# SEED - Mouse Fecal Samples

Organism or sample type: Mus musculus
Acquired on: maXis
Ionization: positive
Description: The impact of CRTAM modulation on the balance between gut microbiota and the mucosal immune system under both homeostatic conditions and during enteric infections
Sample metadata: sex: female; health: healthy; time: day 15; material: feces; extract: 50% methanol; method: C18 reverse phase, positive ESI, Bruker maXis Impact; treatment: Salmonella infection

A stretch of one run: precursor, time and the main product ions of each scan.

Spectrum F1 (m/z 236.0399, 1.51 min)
231.969; 9
224.021; 5
220.029; 5
218.014; 7
206.014; 5
202.018; 21
200.002; 11
192.034; 6
190.052; 4
184.008; 10
174.025; 7
168.051; 4
163.059; 13
162.056; 100
146.060; 4
145.048; 4
144.046; 31
136.074; 4
134.061; 15
133.053; 4
116.050; 14
106.067; 3

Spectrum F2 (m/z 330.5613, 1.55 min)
282.029; 10
264.019; 25
247.011; 4
246.007; 27
238.040; 4
236.028; 2
224.023; 3
220.029; 6
218.013; 3
208.061; 3
206.013; 8
202.018; 19
200.002; 5
192.035; 5
190.051; 6
184.007; 4
174.024; 6
163.059; 10
162.056; 100
148.040; 3
144.045; 8
116.049; 3

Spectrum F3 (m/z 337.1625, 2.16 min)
305.145; 5
295.093; 10
280.158; 12
235.125; 14
234.124; 100
233.112; 5
209.082; 14
180.078; 17
176.074; 5
175.077; 5
167.072; 32
164.072; 6
162.054; 8
146.064; 5
138.129; 6
134.071; 5
126.095; 5
122.063; 6
120.046; 6
116.071; 5
110.074; 9
84.084; 11

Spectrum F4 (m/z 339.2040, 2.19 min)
339.200; 19
322.183; 13
295.097; 10
280.156; 30
279.174; 6
261.080; 5
257.085; 5
251.105; 5
235.126; 15
234.124; 84
209.080; 15
204.070; 6
180.076; 26
177.052; 7
176.060; 14
175.121; 10
168.071; 7
167.071; 100
138.098; 5
134.073; 6
110.073; 9
84.082; 16

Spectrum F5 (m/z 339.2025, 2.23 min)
339.200; 8
322.180; 5
280.156; 15
279.168; 6
265.094; 5
235.128; 11
234.124; 100
223.114; 5
209.077; 5
194.096; 5
182.117; 5
180.074; 5
176.072; 6
168.078; 6
167.072; 26
162.053; 6
157.081; 6
136.077; 8
130.067; 7
126.056; 8
110.072; 10
95.050; 6

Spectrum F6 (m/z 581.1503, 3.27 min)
525.138; 1
507.125; 1
499.123; 1
447.104; 1
423.108; 2
406.103; 1
405.097; 2
385.223; 2
379.083; 3
337.071; 2
213.124; 2
209.081; 6
182.054; 14
181.050; 100
177.054; 2
168.075; 3
167.071; 17
153.056; 2
151.040; 1
136.074; 1
120.081; 3
110.072; 2

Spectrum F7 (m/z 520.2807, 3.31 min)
520.280; 48
426.247; 11
425.244; 35
278.194; 3
277.193; 16
263.139; 4
260.166; 3
239.139; 3
235.146; 3
229.154; 3
221.137; 4
220.134; 19
211.145; 7
207.121; 12
206.119; 100
179.071; 3
151.040; 15
149.060; 4
120.082; 5
116.072; 4
112.112; 6
107.050; 8

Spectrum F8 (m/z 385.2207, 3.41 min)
385.220; 17
383.201; 8
323.094; 3
303.174; 4
253.098; 4
194.125; 3
189.067; 3
185.103; 3
182.102; 3
181.106; 12
180.103; 100
167.071; 4
156.139; 13
138.094; 4
137.057; 4
136.117; 3
132.079; 3
129.104; 3
124.076; 13
120.083; 13
119.087; 3
84.081; 7

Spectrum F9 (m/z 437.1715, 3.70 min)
437.173; 9
435.239; 3
434.259; 2
421.147; 12
420.144; 39
394.287; 2
380.104; 4
379.102; 28
378.098; 100
367.097; 2
366.098; 8
350.076; 2
349.071; 15
348.090; 4
346.074; 3
335.070; 2
319.058; 2
318.057; 2
316.060; 4
180.103; 2
86.097; 2
72.083; 3

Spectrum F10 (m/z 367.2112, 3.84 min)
367.207; 100
365.247; 13
365.188; 10
353.250; 7
350.236; 9
349.193; 8
310.195; 8
255.173; 8
253.193; 8
217.122; 8
211.149; 7
189.025; 9
183.118; 13
171.119; 10
159.117; 14
157.102; 12
152.142; 12
151.079; 9
148.114; 16
145.105; 12
107.086; 9
95.050; 9

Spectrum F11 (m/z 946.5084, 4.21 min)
615.390; 9
597.377; 10
571.400; 8
458.370; 6
457.369; 24
440.361; 28
439.357; 100
423.360; 10
422.351; 21
421.347; 69
409.349; 7
403.336; 8
381.317; 11
219.176; 7
207.175; 6
201.165; 6
189.165; 7
177.041; 6
163.061; 18
159.030; 10
145.050; 6
141.020; 20

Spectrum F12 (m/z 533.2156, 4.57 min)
533.216; 37
531.358; 24
531.330; 21
531.292; 12
530.349; 15
516.289; 7
465.252; 7
429.234; 6
418.238; 11
417.241; 21
416.325; 17
415.323; 74
414.269; 6
413.265; 14
397.311; 13
357.243; 7
341.245; 7
205.047; 9
159.117; 8
142.940; 100
110.071; 7
109.101; 7

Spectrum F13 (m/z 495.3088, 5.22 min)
495.309; 100
493.314; 2
492.345; 3
479.280; 2
437.303; 2
348.294; 3
331.225; 2
211.146; 2
201.164; 4
185.132; 3
183.117; 2
173.133; 3
171.122; 2
162.055; 2
161.135; 2
149.095; 3
147.119; 2
145.101; 3
123.046; 2
121.103; 2
119.085; 2
95.087; 2

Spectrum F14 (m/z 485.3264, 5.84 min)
485.324; 59
468.319; 24
467.315; 63
449.306; 23
439.320; 54
421.310; 27
233.155; 37
231.140; 38
217.160; 36
203.144; 29
199.148; 49
187.149; 40
185.134; 66
175.149; 93
173.133; 38
161.134; 34
159.118; 42
149.097; 100
147.117; 32
145.102; 24
135.118; 32
119.086; 27

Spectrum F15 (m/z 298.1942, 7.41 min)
296.267; 100
295.264; 22
294.252; 4
280.237; 12
279.231; 2
133.101; 3
113.056; 2
111.047; 4
109.101; 2
107.088; 2
83.051; 2

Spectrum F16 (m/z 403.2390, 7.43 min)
403.239; 61
388.213; 38
387.211; 23
374.194; 31
373.192; 100
359.173; 20
347.177; 22
345.161; 14
333.159; 15
311.297; 22
229.143; 20
228.138; 65
216.139; 17
214.119; 12
213.116; 45
212.111; 10
203.123; 13
202.124; 49
188.107; 93
174.093; 42
173.083; 19
151.076; 10

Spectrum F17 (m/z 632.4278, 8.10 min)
630.437; 4
418.387; 5
417.378; 4
217.067; 12
216.064; 100
198.055; 24
173.020; 10
137.060; 21

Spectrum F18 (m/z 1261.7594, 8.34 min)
573.529; 3
572.526; 7
554.514; 2
368.145; 3
367.144; 14
366.140; 100
205.090; 4
204.088; 51
187.080; 2
186.077; 24
168.067; 4
144.066; 3
138.056; 3
126.056; 3

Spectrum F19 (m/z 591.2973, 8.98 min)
591.296; 100
589.412; 1
519.266; 1
518.266; 2
517.265; 2
513.297; 1
512.280; 1
511.280; 3
504.250; 1
472.228; 1
460.262; 2
459.257; 1
445.240; 2
431.222; 1
184.892; 1
160.952; 1
142.939; 29

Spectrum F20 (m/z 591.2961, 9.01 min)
591.296; 95
589.421; 2
518.260; 2
517.261; 4
512.287; 2
511.284; 8
504.255; 1
460.267; 2
445.252; 2
184.888; 2
164.921; 2
160.951; 1
144.937; 3
143.939; 2
142.940; 100

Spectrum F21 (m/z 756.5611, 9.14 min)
756.559; 100
576.495; 1

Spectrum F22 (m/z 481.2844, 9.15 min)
481.284; 100
479.248; 5
184.890; 7

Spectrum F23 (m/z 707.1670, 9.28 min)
707.167; 100
705.523; 3
704.613; 3
562.498; 2
540.531; 2
536.461; 4
357.075; 5
346.786; 3
287.009; 3
264.849; 4
200.953; 4
184.073; 3
164.920; 6
89.064; 3

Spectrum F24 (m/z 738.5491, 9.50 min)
738.549; 100
558.490; 1

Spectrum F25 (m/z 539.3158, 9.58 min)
537.628; 4
537.342; 5
536.592; 10
499.279; 6
326.307; 3
312.294; 6
311.295; 36
299.305; 5
285.297; 5
284.296; 20
283.265; 17
282.282; 19
281.296; 3
257.268; 12
256.264; 42
200.950; 7
184.889; 9
144.934; 5
142.939; 100
142.025; 5
128.956; 3
102.093; 4

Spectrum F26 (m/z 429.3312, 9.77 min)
429.332; 100
427.301; 18
427.227; 5
311.295; 5
226.951; 14
205.124; 5
184.889; 22
165.092; 10
158.965; 26
123.043; 5
90.978; 35

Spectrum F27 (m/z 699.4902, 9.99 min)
699.489; 100
671.484; 5
670.482; 22
669.478; 56
651.464; 3
637.490; 2
560.498; 6
555.448; 2
554.453; 6
458.279; 2
457.267; 5
428.257; 4
427.257; 24
409.242; 2
395.267; 2
373.282; 3
311.295; 2
287.195; 7
226.951; 7
200.952; 3
158.964; 3
120.003; 3

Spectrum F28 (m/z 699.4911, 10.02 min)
699.487; 100
671.491; 7
670.481; 25
669.480; 53
658.472; 9
629.455; 6
628.450; 6
579.515; 4
578.505; 15
560.503; 7
554.450; 8
457.262; 7
427.254; 21
409.243; 4
373.277; 4
348.288; 5
311.294; 7
287.201; 14
226.953; 16
200.952; 5
158.964; 12
120.003; 4

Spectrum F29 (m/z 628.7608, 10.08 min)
628.759; 100
626.483; 55
626.428; 7
625.479; 69
625.394; 8
389.246; 7
334.248; 6
333.233; 10
332.236; 8
259.200; 6
233.151; 12
226.951; 17
219.133; 11
216.928; 7
200.953; 19
193.085; 7
158.966; 6
90.977; 9

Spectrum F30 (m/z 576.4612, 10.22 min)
576.458; 100
574.493; 5
573.488; 4
573.408; 2
573.363; 2
558.485; 2
371.162; 2
348.249; 2
334.239; 15
281.250; 2
226.952; 3
218.918; 2
216.923; 5
200.953; 2
184.889; 4
158.964; 3
137.056; 2
132.987; 2
128.957; 2
90.977; 3
80.950; 2

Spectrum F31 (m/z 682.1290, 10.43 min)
682.129; 100
680.500; 8
679.448; 14
678.963; 7
643.378; 7
618.526; 7
618.451; 7
613.458; 29
612.461; 86
538.522; 9
371.239; 9
370.237; 10
226.952; 28
216.924; 30
200.950; 14
197.078; 7
158.963; 14
123.041; 7

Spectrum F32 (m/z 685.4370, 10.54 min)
685.438; 100
683.557; 6
683.510; 7
683.449; 5
682.695; 4
682.440; 5
682.125; 4
619.466; 7
618.543; 4
560.502; 6
323.149; 5
251.088; 4
235.133; 4
226.953; 17
218.921; 4
216.923; 14
209.080; 5
179.107; 4
158.964; 13
137.058; 4
123.046; 4
90.976; 6

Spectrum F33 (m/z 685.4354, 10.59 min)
685.437; 100
683.616; 3
683.551; 13
683.431; 6
683.344; 3
682.451; 4
620.465; 4
619.467; 8
560.514; 5
365.198; 4
311.302; 3
237.108; 4
226.951; 20
218.922; 5
216.924; 20
200.952; 4
158.965; 15
90.979; 4

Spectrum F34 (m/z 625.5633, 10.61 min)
625.564; 100
624.035; 3
623.378; 1
623.030; 19
622.544; 1
622.029; 35
559.022; 1
558.015; 2
541.011; 2
540.004; 5
477.991; 2
475.990; 2
413.977; 2
393.973; 2
370.236; 1
283.264; 1
226.953; 8
218.920; 1
216.925; 3
200.953; 1
158.964; 3
90.978; 2

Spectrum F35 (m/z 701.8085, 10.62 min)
701.811; 58
700.224; 4
699.593; 8
699.489; 5
362.927; 13
294.939; 6
243.940; 3
226.953; 100
216.926; 5
200.951; 14
175.036; 3
158.965; 29
90.976; 10

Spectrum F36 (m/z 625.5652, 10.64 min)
625.565; 100
624.036; 5
623.488; 2
623.361; 3
623.302; 4
623.032; 33
622.031; 62
558.016; 3
540.010; 14
477.992; 6
475.994; 5
393.971; 3
370.239; 3
367.371; 3
365.358; 4
331.954; 3
329.965; 3
290.930; 3
226.952; 15
216.922; 7
158.965; 10
90.976; 2

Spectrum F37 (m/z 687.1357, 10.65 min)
687.134; 94
685.591; 3
685.532; 4
685.436; 100
628.576; 2
627.572; 2
626.476; 4
621.494; 2
620.473; 5
619.467; 9
389.248; 2
309.165; 2
237.106; 3
226.952; 8
218.920; 3
216.924; 10
193.083; 2
184.891; 2
158.964; 8
137.058; 2
80.949; 2

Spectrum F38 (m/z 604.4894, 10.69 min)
604.489; 100
602.543; 11
602.455; 3
602.408; 2
601.536; 31
362.266; 3
348.248; 7
336.922; 3
295.150; 3
226.955; 4
216.922; 5
200.953; 22
195.094; 2
158.963; 2
137.056; 2
128.950; 3
123.041; 2
101.069; 2

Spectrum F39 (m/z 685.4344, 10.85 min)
685.435; 100

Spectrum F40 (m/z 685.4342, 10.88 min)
685.434; 100

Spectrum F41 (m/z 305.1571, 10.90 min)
305.157; 100
303.144; 11
249.109; 8
212.237; 13
91.056; 10

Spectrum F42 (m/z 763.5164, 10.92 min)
763.523; 3
720.811; 3
693.566; 4
488.870; 4
420.882; 4
362.926; 7
353.918; 3
294.940; 3
237.109; 3
226.953; 37
218.921; 6
216.925; 12
158.964; 4
102.076; 6
101.072; 100
90.979; 6
80.948; 3

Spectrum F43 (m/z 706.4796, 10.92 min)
706.483; 100
704.603; 5
703.607; 11
703.470; 4
664.454; 6
663.458; 8
608.391; 5
607.399; 7
552.330; 4
551.324; 8
496.275; 3
495.259; 8
336.925; 3
323.145; 3
227.957; 4
226.953; 33
216.920; 4
200.955; 16
193.085; 3
158.964; 20
132.989; 4
90.977; 3

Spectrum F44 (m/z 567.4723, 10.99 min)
567.472; 100
565.610; 28
565.374; 3
565.333; 3
564.607; 42
327.222; 3
323.144; 3
312.326; 13
311.294; 12
302.304; 2
298.345; 2
284.295; 13
284.257; 2
283.263; 5
282.280; 3
267.267; 4
267.123; 2
237.109; 2
226.952; 15
181.084; 3
158.965; 15
90.978; 7

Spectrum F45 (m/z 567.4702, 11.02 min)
567.472; 100
565.612; 25
565.306; 3
564.608; 34
564.544; 3
327.339; 5
312.324; 6
311.293; 9
310.310; 5
298.346; 3
285.301; 3
284.295; 11
283.264; 4
282.282; 2
268.270; 2
267.269; 4
226.952; 6
181.085; 4
158.965; 9
137.056; 2
123.043; 3
90.976; 2

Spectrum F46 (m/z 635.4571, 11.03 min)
633.538; 3
633.445; 8
633.341; 2
633.154; 3
632.522; 4
569.477; 5
568.475; 35
567.470; 100
406.235; 2
311.298; 12
283.266; 11
237.108; 3
235.134; 2
226.953; 11
223.092; 3
193.084; 4
166.093; 2
158.966; 4
90.977; 3

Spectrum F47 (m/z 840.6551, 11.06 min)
840.652; 100
818.553; 1
665.637; 1
664.628; 1
430.914; 1
362.930; 3
282.281; 2
226.952; 5
137.058; 1

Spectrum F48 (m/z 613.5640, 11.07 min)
613.563; 100
611.581; 2
611.423; 1
611.386; 1
611.343; 1
610.574; 3
610.504; 1
343.229; 1
311.300; 1
295.151; 1
284.269; 3
283.264; 12
255.231; 1
253.144; 1
237.111; 1
226.953; 1
216.922; 1

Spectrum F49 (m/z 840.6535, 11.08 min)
840.652; 100
498.909; 1
431.913; 1
430.912; 4
362.927; 5
336.924; 1
294.941; 1
282.280; 1
226.953; 15
216.923; 2
158.965; 2

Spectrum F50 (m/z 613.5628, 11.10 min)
613.565; 100
611.582; 2
610.574; 2
610.498; 1
353.354; 2
336.329; 1
311.296; 1
295.149; 1
284.267; 3
283.265; 14
237.112; 1
226.952; 1
216.923; 1
158.965; 2
123.039; 1

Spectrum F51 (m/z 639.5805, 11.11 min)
639.580; 100
637.376; 1
311.293; 2
300.966; 1
284.267; 1
283.263; 5
232.139; 1
226.952; 2
216.927; 1
200.952; 1
181.084; 1
158.963; 1

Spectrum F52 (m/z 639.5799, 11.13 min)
639.580; 100
637.517; 1
637.381; 1
637.317; 1
636.592; 1
312.295; 1
311.294; 3
309.291; 1
284.270; 1
283.264; 5
232.127; 1
226.951; 2
200.954; 2
162.995; 1
158.966; 1
137.056; 1
132.988; 1
90.978; 1

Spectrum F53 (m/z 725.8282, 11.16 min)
725.830; 40
723.480; 2
722.944; 1
722.484; 2
687.436; 12
686.439; 42
685.435; 100
685.335; 2
681.717; 1
352.899; 2
311.294; 1
237.107; 2
226.952; 12
218.919; 3
216.924; 6
200.951; 2
158.964; 3

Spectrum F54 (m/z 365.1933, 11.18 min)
365.193; 5
363.250; 5
363.186; 4
324.322; 5
237.109; 7
226.953; 24
193.084; 4
191.065; 5
179.067; 4
161.020; 5
158.964; 68
123.042; 5
90.978; 100

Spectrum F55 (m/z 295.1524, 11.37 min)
293.168; 5
293.134; 5
237.111; 20
235.090; 7
195.099; 5
186.222; 5
179.068; 34
158.965; 15
90.978; 100

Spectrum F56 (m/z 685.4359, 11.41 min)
685.433; 100
683.631; 3
683.568; 1
683.434; 2
682.586; 1
682.435; 2
681.955; 2
413.234; 1
349.161; 1
343.225; 2
243.942; 1
226.951; 3
221.116; 1
216.924; 3
181.086; 1
158.964; 1
123.041; 2

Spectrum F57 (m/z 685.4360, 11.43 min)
685.436; 100
683.632; 3
683.429; 3
683.333; 1
346.238; 1
243.940; 1
237.108; 2
226.952; 4
218.922; 1
216.922; 4
209.079; 1
201.050; 1

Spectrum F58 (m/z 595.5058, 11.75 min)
595.504; 100
593.513; 12
593.418; 4
593.340; 5
592.571; 3
356.360; 3
327.341; 4
312.322; 7
311.294; 7
310.314; 6
283.265; 5
252.968; 5
237.109; 3
226.950; 17
223.093; 3
200.950; 6
197.080; 4
193.084; 3
177.091; 3
158.965; 12
123.041; 4
90.978; 7

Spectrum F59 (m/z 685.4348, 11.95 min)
685.433; 100
683.634; 2
683.438; 4
683.338; 2
682.626; 2
665.630; 2
664.626; 2
282.284; 2
279.081; 2
226.952; 8
218.921; 3
216.922; 5
209.078; 2
181.085; 2
158.965; 3
123.041; 2

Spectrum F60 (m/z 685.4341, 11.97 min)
685.434; 100
683.627; 3
683.432; 3
664.626; 5
300.295; 2
294.942; 2
282.284; 3
226.952; 11
218.921; 2
216.924; 6
209.077; 2
200.952; 2
184.891; 2
158.963; 4
123.046; 2
90.978; 2

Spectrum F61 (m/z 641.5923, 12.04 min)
641.595; 100
639.614; 4
639.508; 1
639.394; 3
638.603; 7
313.311; 1
312.297; 8
311.296; 26
293.129; 1
284.264; 5
283.263; 21
251.124; 2
243.944; 1
226.952; 2
216.922; 2
200.953; 5
195.099; 2
158.965; 2
90.980; 2

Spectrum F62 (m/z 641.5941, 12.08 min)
641.594; 100
639.610; 5
639.410; 2
639.356; 1
638.606; 6
312.297; 5
311.295; 17
284.269; 3
283.263; 13
243.940; 1
226.953; 2
217.946; 1
216.925; 3
200.953; 4
158.966; 2
107.965; 1
90.978; 2

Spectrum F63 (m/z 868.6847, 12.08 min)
868.683; 100
362.920; 1
226.952; 2
216.925; 1
200.953; 1
158.965; 1
90.977; 1
